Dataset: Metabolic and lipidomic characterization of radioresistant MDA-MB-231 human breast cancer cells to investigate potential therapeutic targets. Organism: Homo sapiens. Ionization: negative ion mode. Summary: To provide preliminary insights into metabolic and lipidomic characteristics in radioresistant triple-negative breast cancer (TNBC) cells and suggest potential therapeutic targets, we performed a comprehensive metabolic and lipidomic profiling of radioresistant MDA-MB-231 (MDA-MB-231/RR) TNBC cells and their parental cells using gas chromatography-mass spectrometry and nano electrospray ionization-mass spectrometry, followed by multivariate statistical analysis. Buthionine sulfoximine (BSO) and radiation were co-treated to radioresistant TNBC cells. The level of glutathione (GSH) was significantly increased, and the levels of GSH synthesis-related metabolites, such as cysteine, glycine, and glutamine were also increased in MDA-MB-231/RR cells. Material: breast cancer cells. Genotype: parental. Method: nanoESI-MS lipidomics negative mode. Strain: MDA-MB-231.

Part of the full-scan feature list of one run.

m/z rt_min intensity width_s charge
610.6 1.16 6.5e3 18 -
565.2 1.16 1.4e4 6 -
535.3 1.16 1.1e4 2 -
785.7 1.16 9.7e3 7 -
536.1 1.16 7.3e3 7 -
594.2 1.16 1.0e4 4 -
760.0 1.16 6.9e3 5 -
610.9 1.16 6.8e3 8 -
863.6 1.17 6.8e3 5 1
564.8 1.17 1.1e4 9 1
539.1 1.17 7.3e3 8 -
559.1 1.17 7.2e3 3 -
566.1 1.17 8.6e3 8 -
560.6 1.17 7.3e3 3 -
885.7 1.18 7.5e3 1 -
563.3 1.18 1.7e4 1 -
594.1 1.18 1.0e4 6 1
786.6 1.18 9.2e3 3 -
561.7 1.18 6.7e3 7 -
587.3 1.19 6.6e3 1 -
564.2 1.19 1.1e4 6 -
585.6 1.19 9.0e3 8 -
583.9 1.19 6.9e3 4 -
788.4 1.19 1.1e4 7 1
564.4 1.20 9.9e3 1 -
885.6 1.20 9.6e3 2 -
538.2 1.20 6.5e3 8 -
760.2 1.20 8.8e3 12 -
616.1 1.20 6.3e3 4 -
566.0 1.21 8.0e3 14 -
584.4 1.22 8.9e3 2 -
561.5 1.22 8.9e3 20 -
563.3 1.22 2.0e4 1 1
747.6 1.22 6.9e3 5 1
887.7 1.22 6.7e3 2 -
583.0 1.22 6.4e3 15 -
536.4 1.23 1.1e4 8 -
585.0 1.23 1.4e4 17 -
608.4 1.23 6.5e3 7 -
786.3 1.23 1.2e4 16 -
535.3 1.23 1.1e4 2 -
534.6 1.23 8.2e3 1 -
885.6 1.23 9.6e3 4 1
561.3 1.23 8.1e3 1 -
564.0 1.24 1.2e4 2 -
594.2 1.24 1.0e4 15 -
788.3 1.24 9.9e3 6 -
787.8 1.24 6.7e3 3 -
562.4 1.24 1.1e4 1 -
786.3 1.24 1.0e4 3 -
785.7 1.24 7.8e3 1 -
559.1 1.24 7.3e3 5 -
537.3 1.25 1.5e4 5 -
747.6 1.25 6.6e3 3 -
587.3 1.25 7.5e3 2 -
786.9 1.26 8.9e3 4 -
566.4 1.26 6.8e3 1 -
564.4 1.26 1.1e4 2 -
558.8 1.26 7.3e3 4 -
863.7 1.26 6.5e3 7 -
565.4 1.26 9.4e3 1 -
561.4 1.26 7.5e3 3 -
584.4 1.26 1.1e4 4 -
885.6 1.26 1.0e4 4 -
561.9 1.26 8.0e3 7 -
536.2 1.27 8.5e3 8 -
785.5 1.27 7.4e3 4 -
535.0 1.27 1.3e4 10 1
583.0 1.27 7.2e3 8 -
760.4 1.27 7.7e3 13 -
564.3 1.28 1.1e4 1 -
511.2 1.28 6.6e3 5 -
586.7 1.28 7.7e3 1 -
566.4 1.28 6.6e3 3 -
538.2 1.29 6.5e3 6 -
564.0 1.29 1.2e4 3 -
747.6 1.29 7.4e3 3 -
887.6 1.29 6.6e3 3 -
584.6 1.29 1.3e4 2 -
561.1 1.29 9.3e3 7 -
566.1 1.29 8.9e3 10 -
583.8 1.29 7.2e3 5 -
509.1 1.29 7.0e3 8 -
608.6 1.29 7.0e3 13 -
885.6 1.30 9.0e3 4 -
583.0 1.30 6.3e3 6 -
535.3 1.30 1.1e4 1 -
887.6 1.31 7.5e3 3 -
586.0 1.31 9.0e3 13 -
562.2 1.31 9.9e3 6 -
786.4 1.32 9.7e3 2 -
560.9 1.32 7.8e3 3 -
760.3 1.32 9.2e3 16 -
558.9 1.32 8.3e3 12 -
584.3 1.32 1.0e4 5 -
788.6 1.33 9.6e3 2 -
587.0 1.33 8.7e3 4 -
509.0 1.33 7.7e3 11 -
610.8 1.33 7.1e3 15 -
747.6 1.33 6.5e3 1 -
563.1 1.33 2.1e4 9 -
887.7 1.33 7.5e3 5 -
535.3 1.33 1.1e4 2 -
587.2 1.33 8.0e3 2 -
562.3 1.34 1.0e4 6 -
534.7 1.34 8.2e3 1 -
583.9 1.34 7.3e3 7 -
786.1 1.35 1.1e4 6 -
539.1 1.35 6.4e3 8 -
565.0 1.35 1.3e4 10 -
564.0 1.35 1.1e4 7 -
609.0 1.35 6.9e3 10 -
747.6 1.35 7.6e3 3 -
536.2 1.35 8.4e3 5 -
760.2 1.35 7.6e3 2 -
536.7 1.36 1.2e4 3 -
563.2 1.36 1.9e4 1 -
586.9 1.36 9.5e3 3 -
585.5 1.36 9.1e3 1 -
509.2 1.36 8.2e3 11 -
788.1 1.37 7.6e3 1 -
584.9 1.37 1.5e4 22 -
564.4 1.38 9.6e3 1 -
537.1 1.38 1.8e4 21 1
585.2 1.38 1.5e4 11 -
566.1 1.38 8.9e3 9 1
788.4 1.38 1.0e4 3 -
564.9 1.38 9.5e3 1 -
885.7 1.38 9.8e3 1 -
785.9 1.39 1.1e4 9 -
586.2 1.39 9.0e3 14 -
560.9 1.39 8.1e3 11 -
582.8 1.39 6.7e3 10 -
584.5 1.40 9.9e3 2 -
587.0 1.40 9.3e3 8 -
609.2 1.40 6.4e3 9 -
887.6 1.40 6.9e3 4 1
565.2 1.41 1.2e4 1 -
559.3 1.41 6.3e3 2 -
534.9 1.41 1.0e4 2 -
594.4 1.42 1.0e4 1 -
561.9 1.42 7.6e3 4 -
559.1 1.42 7.3e3 11 -
788.0 1.42 8.1e3 5 -
583.0 1.42 6.3e3 5 -
886.6 1.42 6.8e3 3 -
560.5 1.42 6.3e3 9 -
788.6 1.43 9.9e3 1 -
747.6 1.43 6.9e3 5 -
561.4 1.43 9.1e3 26 -
536.2 1.43 8.2e3 6 -
561.9 1.43 7.7e3 2 -
535.1 1.44 1.2e4 11 -
566.4 1.44 8.1e3 1 -
561.9 1.44 8.5e3 8 -
608.6 1.44 6.5e3 10 -
788.4 1.44 1.0e4 6 -
885.6 1.44 9.7e3 11 -
611.1 1.44 7.4e3 10 -
565.1 1.44 1.3e4 11 -
534.8 1.45 1.0e4 3 -
747.5 1.45 6.9e3 1 -
539.1 1.45 7.1e3 12 -
609.1 1.45 6.4e3 5 -
564.1 1.45 1.3e4 16 -
760.8 1.45 6.7e3 4 -
536.0 1.46 7.8e3 6 -
787.4 1.46 9.2e3 23 -
585.9 1.46 8.6e3 11 -
558.9 1.46 8.2e3 6 -
747.6 1.47 7.5e3 4 -
887.6 1.47 7.6e3 6 1
563.1 1.47 2.1e4 4 -
583.1 1.48 6.3e3 4 -
586.1 1.48 8.0e3 1 -
536.6 1.48 1.1e4 2 -
788.3 1.48 9.1e3 6 -
608.7 1.49 7.5e3 30 -
564.8 1.49 9.1e3 2 -
594.3 1.49 8.4e3 1 -
566.2 1.50 8.3e3 6 -
561.5 1.50 6.9e3 5 -
586.5 1.50 7.7e3 9 -
561.5 1.50 6.5e3 2 -
584.9 1.50 1.5e4 6 -
786.2 1.51 1.1e4 17 -
785.7 1.51 9.5e3 8 -
536.3 1.51 7.7e3 2 -
563.1 1.51 2.0e4 3 -
537.1 1.51 1.6e4 4 -
587.1 1.52 9.6e3 3 -
509.2 1.52 7.1e3 10 -
787.0 1.52 9.4e3 15 -
885.7 1.52 8.1e3 2 -
564.6 1.52 9.0e3 1 -
536.2 1.53 8.3e3 8 -
785.4 1.53 6.6e3 1 -
585.9 1.53 6.5e3 1 -
789.4 1.53 6.6e3 13 -
885.6 1.53 9.8e3 10 -
